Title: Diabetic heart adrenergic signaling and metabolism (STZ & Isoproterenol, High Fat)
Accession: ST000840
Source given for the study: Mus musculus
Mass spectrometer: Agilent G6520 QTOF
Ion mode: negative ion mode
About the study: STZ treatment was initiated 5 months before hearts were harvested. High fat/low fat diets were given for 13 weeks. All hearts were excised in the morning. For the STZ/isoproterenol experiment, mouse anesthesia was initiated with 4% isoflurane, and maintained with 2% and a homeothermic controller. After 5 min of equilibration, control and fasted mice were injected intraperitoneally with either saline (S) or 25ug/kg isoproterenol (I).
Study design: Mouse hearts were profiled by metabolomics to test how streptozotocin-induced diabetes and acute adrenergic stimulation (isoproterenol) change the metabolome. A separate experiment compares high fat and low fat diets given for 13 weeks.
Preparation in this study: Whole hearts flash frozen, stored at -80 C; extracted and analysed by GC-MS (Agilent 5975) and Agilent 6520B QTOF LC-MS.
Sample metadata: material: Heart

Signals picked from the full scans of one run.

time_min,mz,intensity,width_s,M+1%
17.55,491.243,1.8e3,26,-
17.56,339.016,2.1e3,55,-
17.60,174.946,2.2e3,108,-
17.60,194.903,1.7e3,6,-
17.60,472.230,1.6e3,48,-
17.60,477.245,1.5e3,6,-
17.61,505.257,1.7e3,49,-
17.66,418.212,1.5e3,63,-
17.71,312.885,1.4e3,6,-
17.76,530.294,2.2e3,90,-
17.78,432.247,1.4e3,17,-
17.81,408.261,3.3e3,331,-
17.91,491.239,1.6e3,7,-
17.94,473.255,1.9e3,10,-
17.99,275.204,4.9e3,347,17
18.03,490.264,1.7e3,45,-
18.09,459.282,1.5e3,29,-
18.14,807.956,1.6e3,337,-
18.16,339.016,1.9e3,72,23
18.18,504.274,1.6e3,15,-
18.19,435.262,2.4e3,186,-
18.21,194.907,1.8e3,20,-
18.21,505.258,1.5e3,32,-
18.23,312.888,1.6e3,46,-
18.26,450.288,2.0e3,221,-
18.31,477.251,1.6e3,10,-
18.34,477.243,1.6e3,35,-
18.37,635.329,1.8e3,133,-
18.41,461.249,7.6e3,442,-
18.41,530.289,1.5e3,7,-
18.42,205.058,1.6e3,16,-
18.47,423.254,2.0e3,459,-
18.49,504.273,1.8e3,32,-
18.61,293.874,1.7e3,91,-
18.62,473.254,1.9e3,43,-
18.67,173.068,1.7e3,13,-
18.69,187.085,3.4e3,10,-
18.69,194.894,2.0e3,9,-
18.69,476.308,1.6e3,59,-
18.69,194.923,1.5e3,9,-
18.71,327.005,1.8e3,18,-
18.77,515.261,1.7e3,62,-
18.77,133.004,1.5e3,9,-
18.79,133.002,1.8e3,9,-
18.81,459.283,1.4e3,121,-
18.82,490.266,1.7e3,10,-
18.87,294.873,1.5e3,53,-
18.89,463.250,2.8e3,72,-
18.89,116.953,1.5e3,41,-
18.92,287.896,3.4e3,189,-
18.92,477.244,1.6e3,48,-
18.95,289.893,1.7e3,154,-
19.00,247.028,2.7e3,118,-
19.02,257.908,1.4e3,12,-
19.10,473.254,1.8e3,24,-
19.17,807.956,1.7e3,234,-
19.19,366.868,2.3e3,99,-
19.19,476.311,1.6e3,52,-
19.22,194.900,2.8e3,9,-
19.22,118.935,1.6e3,6,-
19.29,198.942,3.5e3,16,-
19.29,462.250,1.9e3,134,-
19.30,270.921,2.9e3,8,23
19.32,348.893,1.4e3,6,-
19.39,501.243,1.7e3,85,-
19.44,473.255,1.6e3,151,-
19.47,477.250,1.5e3,9,-
19.63,214.901,3.9e3,593,-
19.67,346.861,1.5e3,84,-
19.75,208.922,1.5e4,932,-
19.77,477.246,1.4e3,10,-
19.78,194.907,2.2e3,7,-
19.83,450.289,1.6e3,53,-
19.87,121.021,2.2e3,11,-
19.87,165.009,1.7e3,13,-
19.92,116.951,1.6e3,15,-
20.05,268.886,2.5e3,326,21
20.05,274.866,2.0e3,136,-
20.08,476.310,1.4e3,71,-
20.12,210.919,7.2e3,734,-
20.15,477.251,1.6e3,9,-
20.25,233.910,8.7e3,613,-
20.31,327.002,1.5e3,53,-
20.33,290.891,1.7e3,156,-
20.46,262.991,2.2e3,73,-
20.53,294.874,1.9e3,108,-
20.56,286.896,2.2e4,682,-
20.65,196.892,3.7e3,493,-
20.66,176.886,2.5e3,16,19
20.66,116.921,2.2e3,26,-
20.68,365.871,1.4e3,104,-
20.70,194.895,1.0e4,29,-
20.70,195.895,1.9e3,22,-
20.70,581.339,1.6e3,46,-
20.71,134.885,4.0e3,20,-
20.73,288.894,1.0e4,479,-
20.73,272.868,5.0e3,30,-
20.75,247.029,2.1e3,76,-
20.75,136.882,1.8e3,14,-
20.84,274.866,2.8e3,370,-
20.89,232.911,5.0e4,700,-
20.89,176.889,1.4e3,9,-
20.98,477.248,1.7e3,34,-
20.99,259.908,1.5e3,16,-
21.03,234.909,7.6e3,605,-
21.09,364.870,5.6e3,513,-
21.11,116.953,2.1e3,134,-
21.21,292.875,9.5e3,515,-
21.21,289.893,2.1e3,246,-
21.26,287.896,3.9e3,426,-
21.33,366.869,3.0e3,266,-
21.34,488.256,1.4e3,4,-
21.36,365.871,1.4e3,13,-
21.48,310.885,5.7e3,522,-
21.52,259.906,1.8e3,127,-
21.67,209.922,2.3e3,312,-
21.69,311.890,2.1e3,294,-
21.74,194.903,3.4e3,11,-
21.74,463.248,1.8e3,26,-
21.76,352.840,2.0e3,136,-
21.77,194.893,3.1e3,7,-
21.77,176.034,2.2e3,96,-
21.79,194.923,2.5e3,7,-
21.84,294.873,2.0e3,118,-
21.86,191.008,1.9e3,13,-
21.99,247.031,1.6e3,6,-
22.04,365.870,1.4e3,130,-
22.15,434.275,1.6e3,89,-
22.17,194.908,3.2e3,63,-
22.30,247.029,1.8e3,64,-
22.32,268.886,1.4e3,76,-
22.39,442.846,1.5e3,319,-
22.49,474.819,1.6e3,27,-
22.60,293.875,2.3e3,453,-
22.62,370.850,2.2e3,429,-
22.77,352.839,2.1e3,273,-
22.87,290.889,1.5e3,63,-
23.03,233.031,1.7e3,19,-
23.05,449.268,1.7e3,81,-
23.13,194.913,2.8e3,33,-
23.27,230.903,1.6e3,67,-
23.28,233.027,1.6e3,6,-
23.53,534.785,1.5e3,31,-
23.68,194.912,2.6e3,11,-
23.71,276.916,1.6e3,101,-
23.73,230.902,1.4e3,12,-
23.78,194.916,2.8e3,8,-
23.95,294.875,1.6e3,7,-
24.01,294.873,1.8e3,224,-
24.03,194.917,2.9e3,8,-
24.05,230.902,1.5e3,49,-
24.14,194.913,2.6e3,15,-
24.14,366.869,2.5e3,190,-
24.18,174.944,4.0e3,477,-
24.24,287.898,2.5e3,7,-
24.28,247.029,1.6e3,55,-
24.33,330.901,1.9e3,57,-
24.46,259.906,2.8e3,274,-
24.46,314.889,2.2e3,279,-
24.59,335.884,3.1e3,287,-
24.59,313.888,1.5e3,7,-
24.68,233.030,1.8e3,10,-
24.71,330.900,2.0e3,64,-
24.81,318.869,1.6e3,130,-
24.86,380.885,1.4e3,142,-
24.87,194.917,2.8e3,34,-
24.91,312.890,4.9e3,381,-
24.92,156.936,2.6e3,395,-
24.96,980.979,2.4e4,504,-
24.96,136.927,7.6e3,519,-
25.21,247.029,1.6e3,10,-
25.29,979.976,1.0e5,504,-
25.32,172.946,3.6e4,587,-
25.32,380.886,1.5e3,19,-
25.34,396.845,6.4e3,274,-
25.39,173.946,4.6e3,451,-
25.39,194.918,3.2e3,9,-
25.44,272.868,2.6e3,199,-
25.47,398.843,1.8e3,252,-
25.50,174.047,1.7e3,191,-
25.55,233.029,1.8e3,16,-
25.57,807.955,1.7e3,204,-
25.65,965.960,2.5e3,572,-
25.69,330.901,2.0e3,54,-
25.72,534.784,1.6e3,154,-
25.74,154.937,2.3e4,542,-
25.75,262.990,4.3e3,227,-
25.79,336.881,1.1e4,299,-
25.84,257.910,3.6e3,306,-
25.84,474.820,2.5e3,217,-
25.87,397.845,2.2e3,216,-
25.92,338.879,2.3e3,257,-
25.92,311.893,2.0e3,7,-
25.94,337.881,3.3e3,278,-
25.97,194.917,3.0e3,34,-
25.99,230.902,1.8e3,106,-
26.02,258.906,1.1e4,375,-
26.02,155.936,2.9e3,359,-
26.03,260.904,1.8e3,207,-
26.05,395.848,1.9e3,189,-
